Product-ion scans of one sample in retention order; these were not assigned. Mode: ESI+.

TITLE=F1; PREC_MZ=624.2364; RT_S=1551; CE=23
Product m/z	Rel. Int. [%]
160.8038	75
194.0043	78
239.0947	93
295.1031	100
378.4389	84
503.2360	83
547.1757	91
//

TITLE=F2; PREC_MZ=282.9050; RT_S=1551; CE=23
Product m/z	Rel. Int. [%]
64.0471	100
142.0527	99
158.1266	96
//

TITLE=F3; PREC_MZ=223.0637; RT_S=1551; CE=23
Product m/z	Rel. Int. [%]
55.0738	8
223.0637	100
//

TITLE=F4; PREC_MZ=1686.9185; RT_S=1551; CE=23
Product m/z	Rel. Int. [%]
159.7074	87
203.1493	93
234.3783	80
236.3071	91
346.2447	94
372.9392	91
514.3413	82
709.3494	80
750.9022	93
756.3267	95
930.1454	95
1132.7365	100
1328.9521	90
1457.7793	94
//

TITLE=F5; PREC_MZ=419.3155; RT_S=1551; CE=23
Product m/z	Rel. Int. [%]
51.3285	73
75.1765	73
83.7546	77
136.7713	85
190.7540	100
192.4018	72
219.4664	72
242.3518	82
//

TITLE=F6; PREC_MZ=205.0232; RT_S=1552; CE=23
Product m/z	Rel. Int. [%]
64.9590	9
88.9781	19
94.9438	8
205.0233	100
//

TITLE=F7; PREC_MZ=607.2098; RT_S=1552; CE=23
Product m/z	Rel. Int. [%]
84.0086	95
191.1324	86
204.9599	85
341.9979	87
372.1421	77
532.8072	100
//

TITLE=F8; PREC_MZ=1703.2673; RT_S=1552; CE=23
Product m/z	Rel. Int. [%]
159.1093	91
170.0826	86
191.8568	71
201.4766	85
248.8033	86
378.8335	97
389.4848	83
590.2364	100
620.9152	82
751.0495	85
867.3204	87
1282.6283	90
1651.5223	96
//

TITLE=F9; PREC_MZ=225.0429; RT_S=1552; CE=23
Product m/z	Rel. Int. [%]
71.0730	25
77.8836	27
89.1229	24
225.0428	100
//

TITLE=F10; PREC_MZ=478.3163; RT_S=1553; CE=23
Product m/z	Rel. Int. [%]
209.0512	90
337.8404	88
364.9246	100
422.8704	86
//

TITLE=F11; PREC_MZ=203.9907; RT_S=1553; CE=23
Product m/z	Rel. Int. [%]
55.9292	12
85.0455	14
88.9782	17
111.0007	14
203.9908	100
//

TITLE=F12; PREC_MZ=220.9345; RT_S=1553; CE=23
Product m/z	Rel. Int. [%]
57.0700	16
66.0472	18
90.9766	100
148.1862	17
164.7938	16
181.0400	16
210.8383	17
//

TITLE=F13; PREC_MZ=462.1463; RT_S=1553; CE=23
Product m/z	Rel. Int. [%]
55.9008	78
77.1068	73
83.0594	91
423.2622	100
//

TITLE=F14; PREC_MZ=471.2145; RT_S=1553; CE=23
Product m/z	Rel. Int. [%]
62.0125	16
62.0891	17
73.0110	15
81.9633	16
130.8284	20
143.9860	21
170.7903	18
186.9075	22
207.8311	17
471.2129	100
//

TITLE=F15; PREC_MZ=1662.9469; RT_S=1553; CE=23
Product m/z	Rel. Int. [%]
167.2365	82
178.5457	93
220.7523	87
286.9207	90
308.6029	92
601.1238	88
1320.4377	100
//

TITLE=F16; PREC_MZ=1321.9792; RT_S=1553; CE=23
Product m/z	Rel. Int. [%]
188.0737	46
196.6082	44
247.4367	51
255.4844	48
524.5287	53
1321.9823	100
//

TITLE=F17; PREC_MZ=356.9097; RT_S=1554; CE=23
Product m/z	Rel. Int. [%]
65.0198	94
84.9204	99
93.0540	100
104.9081	93
198.8701	98
//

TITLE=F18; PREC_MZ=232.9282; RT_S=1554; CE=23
Product m/z	Rel. Int. [%]
82.0791	69
100.8604	69
161.1472	75
214.9176	100
//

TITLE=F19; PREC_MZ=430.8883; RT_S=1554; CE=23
Product m/z	Rel. Int. [%]
60.0021	43
91.0574	50
91.9217	52
93.9051	47
110.8981	57
144.1154	48
219.1269	46
230.2616	52
360.0276	79
361.0277	100
387.1436	41
//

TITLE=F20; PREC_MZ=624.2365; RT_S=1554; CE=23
Product m/z	Rel. Int. [%]
67.0870	83
75.0522	79
130.9900	100
216.1020	85
229.9501	91
367.6656	84
417.3859	95
450.4651	98
475.2482	96
//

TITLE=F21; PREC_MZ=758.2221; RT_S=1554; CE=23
Product m/z	Rel. Int. [%]
149.0449	10
167.0557	9
202.0888	6
221.0849	13
225.0432	12
239.0950	20
281.0508	25
295.1032	8
299.0618	100
341.0190	7
355.0699	47
359.0284	49
415.0370	40
429.0886	57
503.1070	47
563.0749	5
//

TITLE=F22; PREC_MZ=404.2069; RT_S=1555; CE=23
Product m/z	Rel. Int. [%]
88.9780	100
100.0204	77
126.8456	83
198.7640	86
399.9937	75
//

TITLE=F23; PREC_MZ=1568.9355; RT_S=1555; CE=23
Product m/z	Rel. Int. [%]
308.9432	87
501.8774	96
626.6000	87
726.7183	100
1160.4941	95
//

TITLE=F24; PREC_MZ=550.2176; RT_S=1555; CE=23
Product m/z	Rel. Int. [%]
74.8928	90
102.1105	100
232.9203	74
319.3917	95
329.9865	77
332.2004	88
422.4061	76
447.0038	81
482.2161	94
//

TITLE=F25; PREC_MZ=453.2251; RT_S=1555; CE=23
Product m/z	Rel. Int. [%]
50.1183	24
51.4486	22
53.4291	22
54.5680	25
61.1115	23
63.1867	21
72.2514	24
103.8442	25
137.3738	22
142.4180	23
180.2454	23
224.7365	21
329.0180	23
405.4876	22
453.2253	100
//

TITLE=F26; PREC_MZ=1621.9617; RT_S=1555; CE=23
Product m/z	Rel. Int. [%]
194.4025	36
195.9703	44
205.7565	38
218.1527	35
229.6803	38
247.4459	39
322.2418	39
325.4984	43
546.3210	35
578.3660	42
789.8881	41
1322.5271	44
1621.9727	100
//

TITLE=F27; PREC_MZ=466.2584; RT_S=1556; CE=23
Product m/z	Rel. Int. [%]
58.9254	78
214.9527	74
268.2773	72
350.8713	88
375.1195	100
//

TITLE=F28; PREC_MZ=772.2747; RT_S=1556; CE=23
Product m/z	Rel. Int. [%]
107.9671	53
129.1521	52
295.1030	100
460.3969	51
477.6533	49
630.8121	46
//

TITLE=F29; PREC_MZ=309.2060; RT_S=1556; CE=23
Product m/z	Rel. Int. [%]
50.6565	88
54.2709	100
54.9015	91
55.5925	85
56.9820	95
59.1160	77
63.2893	76
81.7760	86
105.4958	80
108.5225	79
//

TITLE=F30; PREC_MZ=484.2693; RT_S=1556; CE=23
Product m/z	Rel. Int. [%]
85.8752	44
144.9576	45
341.8760	50
346.7316	45
400.6915	46
417.3947	46
484.2762	100
//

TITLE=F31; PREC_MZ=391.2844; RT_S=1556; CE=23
Product m/z	Rel. Int. [%]
54.8867	99
78.4465	95
102.3018	82
232.4000	100
289.0567	90
327.0338	97
//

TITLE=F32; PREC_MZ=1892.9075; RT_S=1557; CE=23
Product m/z	Rel. Int. [%]
167.1380	88
369.9860	100
787.2935	92
846.8049	84
//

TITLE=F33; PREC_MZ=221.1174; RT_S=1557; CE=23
Product m/z	Rel. Int. [%]
67.0778	4
86.9501	4
88.9781	6
90.9767	30
95.9938	4
171.1930	4
187.1490	4
221.1172	100
//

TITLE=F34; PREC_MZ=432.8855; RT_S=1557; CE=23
Product m/z	Rel. Int. [%]
76.0686	89
94.9408	88
129.9483	98
241.0443	82
262.2687	100
312.0329	85
336.0013	89
//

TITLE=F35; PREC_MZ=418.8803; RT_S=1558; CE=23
Product m/z	Rel. Int. [%]
106.0972	85
140.0691	83
204.1884	100
282.9043	96
//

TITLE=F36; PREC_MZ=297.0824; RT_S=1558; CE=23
Product m/z	Rel. Int. [%]
54.0529	98
97.0466	100
150.8935	90
158.1681	80
283.9653	94
286.3085	95
//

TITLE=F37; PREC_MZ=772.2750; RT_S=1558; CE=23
Product m/z	Rel. Int. [%]
114.0161	100
164.9215	84
279.1546	89
395.8305	79
512.4215	84
556.9601	81
619.8303	71
//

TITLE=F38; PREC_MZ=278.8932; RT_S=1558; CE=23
Product m/z	Rel. Int. [%]
53.5289	71
56.7764	64
62.3451	63
80.5785	63
80.9480	100
83.7306	69
107.7276	75
144.7986	59
//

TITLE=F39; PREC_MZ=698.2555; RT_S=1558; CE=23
Product m/z	Rel. Int. [%]
98.0805	22
167.0549	21
221.0841	54
222.2749	20
225.0441	31
239.0951	69
243.8889	22
295.1032	100
355.8022	27
369.1222	72
//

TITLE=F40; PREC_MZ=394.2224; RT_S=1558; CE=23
Product m/z	Rel. Int. [%]
119.8433	88
176.2293	100
193.0513	95
223.0948	99
311.8021	93
321.7863	87
//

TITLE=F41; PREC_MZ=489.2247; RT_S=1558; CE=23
Product m/z	Rel. Int. [%]
55.4660	7
76.6479	6
84.7110	8
143.6700	7
196.5930	7
197.5364	7
206.5173	7
355.1452	7
385.4748	7
489.2250	100
//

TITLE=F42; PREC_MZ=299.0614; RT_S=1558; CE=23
Product m/z	Rel. Int. [%]
58.9024	57
75.9168	44
93.8769	40
104.0776	45
115.0459	44
225.1269	45
299.0620	100
//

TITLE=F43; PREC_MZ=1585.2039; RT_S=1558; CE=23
Product m/z	Rel. Int. [%]
170.4933	54
202.0656	100
361.0823	64
1168.4161	66
//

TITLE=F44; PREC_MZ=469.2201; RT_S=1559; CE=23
Product m/z	Rel. Int. [%]
154.0134	22
191.9796	23
311.1795	31
436.1036	23
439.9904	29
469.2193	100
//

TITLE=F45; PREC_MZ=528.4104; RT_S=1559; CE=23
Product m/z	Rel. Int. [%]
114.0380	99
164.9682	80
179.0957	82
278.2760	97
279.2893	74
371.2241	100
409.0273	86
//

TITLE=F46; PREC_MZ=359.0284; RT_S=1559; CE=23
Product m/z	Rel. Int. [%]
123.9428	91
135.1813	87
145.1662	87
150.8357	81
186.0939	98
187.8501	100
193.1609	83
197.0796	99
197.8372	83
249.0591	91
250.7177	80
359.0288	99
//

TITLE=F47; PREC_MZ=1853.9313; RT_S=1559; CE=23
Product m/z	Rel. Int. [%]
155.2358	70
157.0204	77
159.2675	70
161.4263	80
172.4913	74
218.9078	72
252.8520	82
306.3419	73
915.5375	76
921.9919	77
982.5015	81
1009.5243	83
1100.8119	78
1643.6437	100
//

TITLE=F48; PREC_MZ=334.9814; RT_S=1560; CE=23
Product m/z	Rel. Int. [%]
96.9063	39
205.0235	100
314.1891	43
//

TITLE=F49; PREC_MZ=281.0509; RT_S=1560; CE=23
Product m/z	Rel. Int. [%]
59.0846	44
75.1026	40
253.1407	47
281.0507	100
//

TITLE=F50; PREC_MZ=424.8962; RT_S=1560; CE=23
Product m/z	Rel. Int. [%]
100.0565	88
304.1099	95
328.0482	100
//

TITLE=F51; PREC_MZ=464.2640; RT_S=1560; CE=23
Product m/z	Rel. Int. [%]
56.8896	91
81.0053	93
104.1413	85
114.0134	100
//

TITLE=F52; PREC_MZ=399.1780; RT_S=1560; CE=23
Product m/z	Rel. Int. [%]
128.8792	2
137.1682	3
188.0190	2
197.1003	2
301.0007	2
399.1776	100
//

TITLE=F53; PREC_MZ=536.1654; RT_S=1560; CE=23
Product m/z	Rel. Int. [%]
58.8958	13
86.8771	13
187.8766	14
265.0206	14
281.0520	29
293.8065	14
299.0614	100
334.6711	13
415.0376	36
441.6703	16
503.1074	46
//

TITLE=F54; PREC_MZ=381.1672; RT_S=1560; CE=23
Product m/z	Rel. Int. [%]
65.9436	8
196.9596	7
209.2021	7
355.1487	7
370.6719	6
372.2289	8
381.1673	100
//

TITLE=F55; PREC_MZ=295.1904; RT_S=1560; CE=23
Product m/z	Rel. Int. [%]
57.0956	80
59.0988	79
59.1007	74
59.1568	89
60.2727	72
82.1836	82
111.4309	91
114.1756	83
122.7169	75
152.0092	95
179.7362	80
221.1176	100
//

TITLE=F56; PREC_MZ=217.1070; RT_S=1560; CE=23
Product m/z	Rel. Int. [%]
58.0213	19
155.0707	38
162.0501	15
217.1066	100
//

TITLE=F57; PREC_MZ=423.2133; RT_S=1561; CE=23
Product m/z	Rel. Int. [%]
53.4656	9
62.3870	9
68.7635	7
79.6309	8
88.8530	8
102.5603	7
103.7405	9
150.3167	8
423.2140	100
//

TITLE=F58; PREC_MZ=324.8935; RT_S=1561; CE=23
Product m/z	Rel. Int. [%]
54.2105	76
56.0499	67
67.3712	80
71.8216	75
94.1498	73
106.1615	80
133.7523	73
147.2946	77
188.7348	76
256.9061	100
305.8563	77
//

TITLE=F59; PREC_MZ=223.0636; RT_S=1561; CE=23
Product m/z	Rel. Int. [%]
223.0637	100
223.1329	23
223.1689	16
223.2061	13
//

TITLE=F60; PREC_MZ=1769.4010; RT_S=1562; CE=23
Product m/z	Rel. Int. [%]
180.7429	71
205.3566	73
795.9185	88
818.2847	100
1153.3589	82
1325.3611	81
1424.8324	86
1551.1814	81
//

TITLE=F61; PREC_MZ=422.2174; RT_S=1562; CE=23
Product m/z	Rel. Int. [%]
83.9886	90
85.8636	85
94.9078	96
103.0932	92
106.9892	99
115.0551	100
155.1646	85
251.8626	87
255.8151	89
//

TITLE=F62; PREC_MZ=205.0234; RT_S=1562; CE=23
Product m/z	Rel. Int. [%]
88.9781	12
94.0174	9
193.1506	11
202.0889	19
205.0230	100
//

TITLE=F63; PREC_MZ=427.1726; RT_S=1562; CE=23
Product m/z	Rel. Int. [%]
100.0945	16
128.0487	20
259.7671	17
328.8850	17
380.4272	17
427.1734	100
//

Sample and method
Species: Homo sapiens
Instrument: Thermo Orbitrap Exploris 240
Material: cultured fibroblast cells
Time: 72 hours post infection
Strain: HFF-hTERT fibroblasts
Treatment: mock infection
Sample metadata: sample source: Primary human fibroblast cells (HFF); infection status: Uninfected
Project: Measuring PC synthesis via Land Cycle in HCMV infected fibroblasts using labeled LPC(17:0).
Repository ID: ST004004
